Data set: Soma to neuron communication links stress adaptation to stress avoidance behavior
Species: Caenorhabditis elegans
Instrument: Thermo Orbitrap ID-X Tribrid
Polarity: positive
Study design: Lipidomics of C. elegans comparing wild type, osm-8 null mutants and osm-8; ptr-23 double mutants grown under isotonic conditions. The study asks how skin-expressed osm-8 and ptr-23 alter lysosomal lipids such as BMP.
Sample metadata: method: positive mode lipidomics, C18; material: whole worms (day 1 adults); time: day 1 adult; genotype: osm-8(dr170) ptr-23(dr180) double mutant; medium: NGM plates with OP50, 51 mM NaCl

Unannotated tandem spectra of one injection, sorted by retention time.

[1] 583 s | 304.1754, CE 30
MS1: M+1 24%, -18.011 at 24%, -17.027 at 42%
111.0116 100
181.9599 75

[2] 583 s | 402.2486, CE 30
88.1121 100
155.8917 78
62.0788 77
50.0430 76
52.9711 75

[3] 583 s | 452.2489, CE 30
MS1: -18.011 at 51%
66.2205 100
369.4619 96
268.5016 96
179.6794 88
123.5372 86
156.4019 79

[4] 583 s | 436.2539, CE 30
149.0237 100
106.0245 52
66.6361 50

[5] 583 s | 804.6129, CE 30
146.9816 100
621.4860 92
184.0731 38
745.4782 34
86.0962 30
599.5027 29
622.4889 14
600.5099 4
121.1016 4
746.4792 3
123.1169 3
95.0859 3
465.2338 3
403.8046 2

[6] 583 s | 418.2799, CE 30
99.0441 100
270.8829 62
118.0686 60
123.1305 58

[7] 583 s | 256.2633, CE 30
256.2642 100
219.2963 17
121.6908 16
99.1750 15
173.9932 14
59.6239 14
221.1174 13

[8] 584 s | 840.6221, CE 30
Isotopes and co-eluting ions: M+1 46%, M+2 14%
184.0731 100
782.5710 6
184.0520 4
342.2732 3
772.2511 2

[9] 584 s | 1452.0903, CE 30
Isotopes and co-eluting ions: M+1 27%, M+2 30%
184.0731 100
185.0771 9
744.5683 5
499.2398 4

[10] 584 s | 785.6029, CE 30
184.0731 100
185.0766 34
186.0774 24
570.5461 10
86.0964 4
187.0811 2
146.9815 2
124.9997 2

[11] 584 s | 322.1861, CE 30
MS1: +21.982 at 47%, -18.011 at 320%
81.9228 100
87.0295 86
154.0112 84
301.1384 84
106.1163 82
162.8571 79

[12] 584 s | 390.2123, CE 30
149.0229 100
88.1119 23
357.7137 15
212.8765 15
97.8616 13
224.1952 12
